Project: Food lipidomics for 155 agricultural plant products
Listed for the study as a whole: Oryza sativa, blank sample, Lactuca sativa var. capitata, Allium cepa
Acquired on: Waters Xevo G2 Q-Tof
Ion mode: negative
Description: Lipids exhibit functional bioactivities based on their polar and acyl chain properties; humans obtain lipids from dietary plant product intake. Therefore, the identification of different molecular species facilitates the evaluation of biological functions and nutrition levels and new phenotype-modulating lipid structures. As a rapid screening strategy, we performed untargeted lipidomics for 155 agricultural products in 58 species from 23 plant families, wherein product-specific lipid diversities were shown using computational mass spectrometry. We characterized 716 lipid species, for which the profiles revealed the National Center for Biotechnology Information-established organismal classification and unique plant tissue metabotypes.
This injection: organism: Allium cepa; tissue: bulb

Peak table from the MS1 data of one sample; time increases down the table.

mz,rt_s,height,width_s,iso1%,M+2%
1447.971,436,4.4e2,2,-,-
221.842,436,4.7e2,2,-,-
124.055,436,2.3e2,3,-,-
485.279,436,1.9e2,4,-,-
630.553,437,5.6e2,3,-,-
694.472,437,3.3e2,2,-,-
255.820,437,2.1e2,2,-,-
789.405,437,2.5e2,2,-,-
261.892,437,2.0e2,2,-,-
136.052,437,1.9e2,2,-,-
195.810,437,5.9e2,2,-,-
144.881,437,4.9e2,4,-,-
257.817,438,2.5e2,2,-,-
146.968,438,2.0e2,3,-,-
324.714,438,2.1e2,2,-,-
102.933,439,2.0e2,3,-,-
101.935,439,1.9e2,3,-,-
670.446,439,5.8e2,3,-,-
199.804,439,4.6e2,3,-,-
1447.946,439,3.8e2,2,-,-
148.054,439,2.0e2,3,-,-
697.485,439,3.6e2,2,-,-
159.979,439,2.0e2,3,-,-
320.717,439,4.6e2,13,-,-
219.841,439,4.0e2,3,-,-
1448.975,439,2.2e2,2,-,-
430.628,440,1.8e2,3,-,-
123.056,440,2.2e2,1,-,-
673.480,440,2.0e2,4,-,-
322.715,441,4.5e2,12,-,-
696.464,441,1.8e2,3,-,-
692.443,441,5.6e2,2,-,-
324.714,441,4.0e2,3,-,-
672.462,441,3.2e2,2,-,-
1448.990,441,3.1e2,2,-,-
194.084,442,1.8e2,2,-,-
123.061,442,3.4e2,2,-,-
789.400,442,3.4e2,4,-,-
157.930,442,2.5e2,4,-,-
257.825,442,3.9e2,2,-,-
130.040,442,1.8e2,2,-,-
670.456,443,6.4e2,3,-,-
1449.976,444,3.6e2,5,-,-
139.008,444,2.2e2,4,-,-
137.010,444,2.4e2,3,-,-
187.944,444,2.3e2,4,-,-
134.035,444,3.2e2,2,-,-
1091.866,445,3.9e2,4,-,-
1088.861,445,2.8e2,2,-,-
199.803,445,4.1e2,2,-,-
1091.884,445,4.1e2,4,-,-
101.931,446,2.7e2,3,-,-
1449.960,446,2.4e2,3,-,-
195.812,446,5.7e2,1,-,-
115.921,446,1.9e2,1,-,-
1447.959,446,2.4e2,2,-,-
127.052,446,2.1e2,2,-,-
286.756,446,1.9e2,2,-,-
169.877,446,1.8e2,3,-,-
1066.881,446,5.2e2,2,-,-
134.037,446,3.0e2,2,-,-
257.818,446,2.1e2,1,-,-
659.500,447,5.1e2,1,-,-
142.880,447,3.4e2,2,-,-
221.842,447,3.7e2,11,-,-
870.616,447,3.9e2,4,-,-
159.976,447,2.5e2,2,-,-
109.037,448,4.2e2,1,-,-
195.814,448,3.7e2,5,-,-
697.481,448,2.2e2,2,64,-
1092.878,448,3.0e2,2,-,-
187.942,448,2.0e2,3,-,-
320.712,448,4.4e2,3,-,-
643.562,449,5.1e2,2,-,-
1449.967,449,4.0e2,2,-,-
692.438,449,3.5e2,2,-,-
694.452,449,3.4e2,4,-,-
199.807,449,3.8e2,2,-,-
123.055,449,2.9e2,1,-,-
697.472,450,3.0e2,2,-,-
120.058,450,2.2e2,2,-,-
160.842,450,1.9e2,2,-,-
644.568,450,5.0e2,2,-,-
144.879,450,3.2e2,5,-,-
130.045,450,2.3e2,2,-,-
197.811,450,6.3e2,3,-,-
692.445,450,2.5e2,4,-,-
257.818,450,2.0e2,2,-,-
151.052,451,1.9e2,2,-,-
157.926,451,1.8e2,1,-,-
672.467,451,6.0e2,2,-,-
219.842,451,5.2e2,2,-,-
601.551,451,4.5e2,4,-,-
485.276,451,2.9e2,2,-,-
159.976,451,2.5e2,2,-,-
134.893,452,2.7e2,2,-,-
1191.846,452,2.7e2,2,-,-
1450.973,452,1.9e2,2,-,-
695.462,452,4.9e2,2,-,-
943.759,452,4.0e2,3,67,-
199.808,452,3.0e2,3,-,-
138.017,452,2.0e2,1,-,-
142.879,452,3.0e2,3,-,-
177.899,452,2.9e2,1,-,-
1190.812,452,2.8e2,3,-,-
793.430,452,1.9e2,4,-,-
197.806,453,6.1e2,3,-,-
696.467,453,2.6e2,2,-,-
1188.849,453,4.1e2,3,-,-
106.043,453,3.4e2,1,-,-
195.809,453,5.2e2,7,-,-
219.847,453,4.1e2,6,-,-
200.855,453,3.5e2,2,-,-
1158.856,453,2.8e2,3,-,-
1148.843,453,2.5e2,3,-,-
1064.863,454,1.8e2,2,-,-
144.883,454,6.5e2,2,-,-
106.039,454,2.3e2,4,-,-
1093.901,455,3.4e2,1,-,-
107.023,455,1.9e2,2,-,-
139.007,455,1.8e2,5,-,-
142.879,455,1.9e2,1,-,-
219.849,455,3.5e2,2,-,-
124.053,455,2.4e2,5,-,-
1176.851,455,2.2e2,2,-,-
734.446,456,3.0e2,2,-,-
1447.938,456,1.9e2,2,-,-
322.716,456,5.5e2,2,-,-
767.415,456,3.1e2,1,-,-
187.940,456,2.9e2,2,-,-
1449.972,456,1.8e2,2,-,-
692.448,456,3.4e2,5,-,-
1449.944,456,2.0e2,3,-,-
1148.850,456,2.3e2,2,-,-
320.719,457,3.6e2,1,-,-
1079.877,457,2.6e2,3,-,-
767.431,457,2.1e2,1,-,-
693.439,457,5.1e2,3,-,-
157.927,457,2.8e2,2,-,-
1093.871,457,2.6e2,2,-,-
110.039,458,2.4e2,2,-,-
789.404,458,2.3e2,3,-,-
694.454,458,2.2e2,2,-,-
231.928,458,2.2e2,2,-,-
197.808,458,5.3e2,5,-,-
153.871,458,2.2e2,1,-,-
142.883,459,3.0e2,4,-,-
106.042,459,2.5e2,4,-,-
696.457,459,1.9e2,2,-,-
737.426,459,2.2e2,2,-,-
219.847,460,4.6e2,2,-,-
130.041,460,2.1e2,3,-,-
1066.883,460,1.8e2,2,-,-
257.819,460,1.8e2,4,-,-
297.869,460,2.1e2,4,-,-
673.486,460,1.8e2,4,-,-
672.473,460,3.2e2,2,-,-
139.005,460,2.5e2,1,-,-
324.975,461,2.1e2,3,-,-
127.053,461,4.5e2,2,-,-
121.040,462,2.4e2,3,-,-
1117.903,462,3.9e2,3,50,-
159.974,462,2.6e2,4,-,-
754.434,462,2.1e2,2,-,-
199.805,462,3.6e2,2,-,-
201.955,462,2.0e2,1,-,-
219.845,462,4.2e2,3,-,-
162.843,462,2.5e2,2,-,-
124.048,462,2.2e2,1,-,-
137.036,462,2.0e2,4,-,-
699.486,463,2.4e2,2,-,-
854.476,463,3.9e2,1,-,-
1116.888,463,6.6e2,1,-,-
692.439,463,4.7e2,4,-,-
697.481,463,3.9e2,2,-,-
767.424,463,2.1e2,3,-,-
1104.884,464,3.6e2,2,-,-
142.878,464,3.4e2,1,-,-
159.983,464,2.9e2,2,-,-
754.422,464,2.9e2,1,-,-
157.934,464,2.6e2,2,-,-
320.716,465,4.7e2,2,-,-
670.463,465,4.4e2,3,-,-
673.473,465,1.9e2,3,-,-
146.883,465,2.7e2,3,-,-
123.057,465,5.4e2,4,-,-
693.440,465,5.0e2,2,-,-
1160.872,465,2.6e2,2,-,-
324.714,466,6.4e2,2,-,-
322.713,466,5.0e2,5,-,-
120.054,466,2.6e2,1,-,-
261.895,466,1.7e2,2,-,-
485.285,466,2.5e2,3,-,-
101.934,466,2.4e2,3,-,-
142.879,466,3.2e2,1,-,-
1152.852,467,2.2e2,1,-,-
199.804,467,3.7e2,4,-,-
789.396,467,2.0e2,4,-,-
562.562,467,6.2e2,2,-,-
862.678,467,2.6e2,3,-,-
159.978,467,2.2e2,4,-,-
124.056,468,2.0e2,1,-,-
854.502,468,5.0e2,2,-,-
615.508,468,4.6e2,3,-,-
107.022,468,2.6e2,2,-,-
615.491,468,3.9e2,5,-,-
693.459,469,4.4e2,4,-,-
1190.854,469,2.8e2,6,-,-
120.057,469,2.4e2,1,-,-
697.487,469,2.4e2,2,-,-
695.462,469,5.9e2,2,-,-
670.454,469,6.5e2,6,-,-
134.033,469,2.3e2,2,-,-
1191.847,469,2.1e2,2,-,-
102.935,469,1.8e2,3,-,-
1090.876,470,3.9e2,2,56,-
1212.834,470,3.7e2,2,-,-
200.862,470,2.3e2,1,-,-
106.044,470,4.3e2,2,-,-
255.822,470,2.7e2,5,-,-
749.386,470,2.4e2,2,-,-
750.633,470,5.0e2,3,-,-
698.479,470,2.7e2,3,-,-
853.487,471,6.2e2,2,-,-
219.845,471,5.9e2,2,-,-
221.840,471,4.0e2,2,-,-
694.450,471,3.3e2,6,-,-
101.934,471,2.1e2,3,-,-
187.943,471,2.0e2,3,-,-
767.427,471,2.0e2,2,-,-
139.005,471,1.8e2,2,-,-
672.467,471,5.8e2,1,-,-
535.546,472,2.9e2,2,-,-
123.051,472,4.3e2,2,-,-
670.460,472,6.0e2,2,-,-
697.484,472,3.6e2,3,-,-
123.056,472,2.7e2,3,-,-
318.718,472,2.3e2,2,-,-
853.502,473,5.3e2,1,-,-
261.895,473,3.2e2,1,-,-
144.923,473,1.8e2,1,-,-
142.883,474,2.8e2,5,-,-
101.933,474,1.8e2,1,-,-
106.038,474,2.6e2,3,-,-
144.881,475,4.4e2,2,-,-
322.718,475,4.6e2,3,-,-
199.806,476,4.6e2,4,-,-
672.459,476,3.0e2,3,-,-
259.821,476,2.0e2,1,-,-
195.815,476,5.4e2,2,-,-
162.840,476,2.1e2,3,-,-
219.851,477,5.5e2,3,-,-
123.058,477,3.4e2,3,-,-
485.288,477,2.7e2,2,-,-
1238.840,477,2.2e2,1,-,-
182.841,477,1.9e2,4,-,-
159.980,477,2.9e2,2,-,-
1107.927,477,2.9e2,2,-,-
697.483,477,3.4e2,3,-,-
219.846,478,3.1e2,2,-,-
142.879,478,3.0e2,3,-,-
972.815,478,2.2e2,2,-,-
195.812,478,6.7e2,2,-,-
971.793,478,2.7e2,3,93,-
318.711,478,2.6e2,2,-,-
694.459,479,3.8e2,2,-,-
221.846,479,3.8e2,2,-,-
697.493,479,2.3e2,1,-,-
672.460,479,4.3e2,2,-,-
107.026,479,1.9e2,5,-,-
767.415,480,4.3e2,2,-,-
673.468,480,3.6e2,3,-,-
187.943,480,3.3e2,2,-,-
694.451,480,2.5e2,2,-,-
962.762,480,2.0e2,3,-,-
106.040,480,2.9e2,3,-,-
811.384,480,2.0e2,1,-,-
1092.924,480,1.8e2,2,87,-
142.883,480,3.9e2,6,-,-
160.843,480,2.3e2,7,-,-
195.813,481,5.0e2,4,-,-
106.042,481,4.1e2,2,-,-
148.048,481,2.6e2,2,-,-
756.456,481,2.9e2,2,-,-
194.085,481,1.7e2,2,-,-
320.719,482,3.1e2,2,-,-
160.977,482,2.0e2,2,-,-
693.438,482,4.5e2,2,-,-
755.433,482,3.0e2,2,-,-
123.058,483,2.1e2,3,-,-
159.974,483,1.9e2,4,-,-
199.807,483,4.3e2,1,-,-
697.491,484,3.3e2,1,-,-
320.722,484,4.8e2,2,-,-
124.055,484,2.2e2,3,-,-
110.037,484,2.1e2,1,-,-
182.840,484,2.1e2,2,-,-
698.481,484,2.2e2,3,-,-
139.007,484,3.0e2,1,-,-
127.052,484,2.4e2,2,-,-
142.879,485,6.7e2,2,-,-
101.933,485,3.0e2,4,-,-
844.603,485,1.9e2,5,-,-
197.811,486,5.0e2,2,-,-
694.453,486,3.5e2,1,-,-
107.026,486,3.2e2,2,-,-
110.032,486,1.9e2,2,-,-
197.808,486,6.7e2,2,-,-
485.288,486,4.1e2,3,-,-
727.424,486,2.3e2,2,-,-
116.930,487,2.6e2,1,-,-
699.472,487,5.9e2,2,-,-
124.049,487,1.8e2,3,-,-
322.713,487,4.3e2,2,-,-
767.421,487,2.0e2,3,-,-
137.008,488,2.4e2,3,-,-
318.717,488,3.1e2,3,-,-
185.875,488,1.8e2,2,-,-
144.881,488,4.1e2,6,-,-
692.438,489,3.5e2,4,-,-
324.715,489,2.5e2,4,-,-
245.947,489,1.9e2,1,-,-
107.025,490,2.1e2,3,-,-
1123.935,490,1.9e2,2,-,-
485.293,490,1.8e2,2,-,-
769.423,490,4.6e2,2,-,-
123.057,490,2.2e2,2,-,-
673.475,490,2.0e2,3,-,-
767.412,490,2.1e2,1,-,-
257.825,491,3.1e2,2,-,-
693.452,491,5.6e2,7,-,-
672.466,491,4.0e2,6,-,-
159.974,491,2.4e2,2,-,-
162.841,491,2.3e2,2,-,-
187.943,491,3.2e2,1,-,-
1218.889,492,2.8e2,3,-,-
754.436,492,2.2e2,1,-,-
134.036,492,2.2e2,2,-,-
130.041,492,2.1e2,1,-,-
125.037,492,2.0e2,2,-,-
148.056,492,2.3e2,1,-,-
697.472,493,2.5e2,2,-,-
124.053,493,3.0e2,3,-,-
791.415,493,2.0e2,2,-,-
134.039,493,3.2e2,3,-,-
106.043,493,2.6e2,2,-,-
695.490,493,2.3e2,1,-,-
221.849,494,2.2e2,2,-,-
694.460,494,3.3e2,3,-,-
169.875,494,1.8e2,2,-,-
672.466,494,2.8e2,2,-,-
767.422,494,2.6e2,3,-,-
144.882,495,4.1e2,3,-,-
136.053,495,2.4e2,2,-,-
320.716,495,4.3e2,5,-,-
727.419,495,2.0e2,2,-,-
695.462,496,4.0e2,2,-,-
591.610,496,3.0e2,1,-,-
322.719,496,4.8e2,2,-,-
485.282,496,2.0e2,3,-,-
693.459,497,5.6e2,3,-,-
697.481,497,6.0e2,4,-,-
142.880,497,2.9e2,2,-,-
695.474,497,4.7e2,1,-,-
590.596,497,4.4e2,5,-,-
692.448,497,3.6e2,3,-,-
159.977,498,2.5e2,3,-,-
694.449,498,3.6e2,5,-,-
137.010,498,3.3e2,2,-,-
146.878,498,3.3e2,3,-,-
127.052,498,1.9e2,2,-,-
755.425,499,3.0e2,2,-,-
768.417,499,2.0e2,1,-,-
322.715,499,3.8e2,3,-,-
318.717,499,2.5e2,2,-,-
673.476,500,1.8e2,5,-,-
148.050,500,1.8e2,2,-,-
691.448,500,4.7e2,2,-,-
187.944,500,2.5e2,2,-,-
697.485,500,2.4e2,3,-,-
670.448,501,6.6e2,3,-,-
1120.929,501,1.9e2,2,-,-
322.710,501,3.5e2,2,-,-
162.842,502,2.1e2,1,-,-
113.039,502,4.1e2,1,-,-
123.059,503,3.0e2,3,-,-
137.031,503,2.5e2,2,-,-
127.051,503,2.4e2,2,-,-
123.055,503,2.2e2,2,-,-
159.978,504,3.3e2,3,-,-
872.632,504,2.0e2,3,-,-
195.810,504,5.8e2,2,-,-
199.806,504,3.4e2,2,-,-
696.468,504,2.6e2,5,-,-
737.440,504,2.2e2,6,-,-
136.050,504,2.8e2,3,-,-
187.944,505,2.4e2,2,-,-
322.715,505,3.3e2,2,-,-
146.967,505,1.7e2,3,-,-
127.055,505,2.1e2,3,-,-
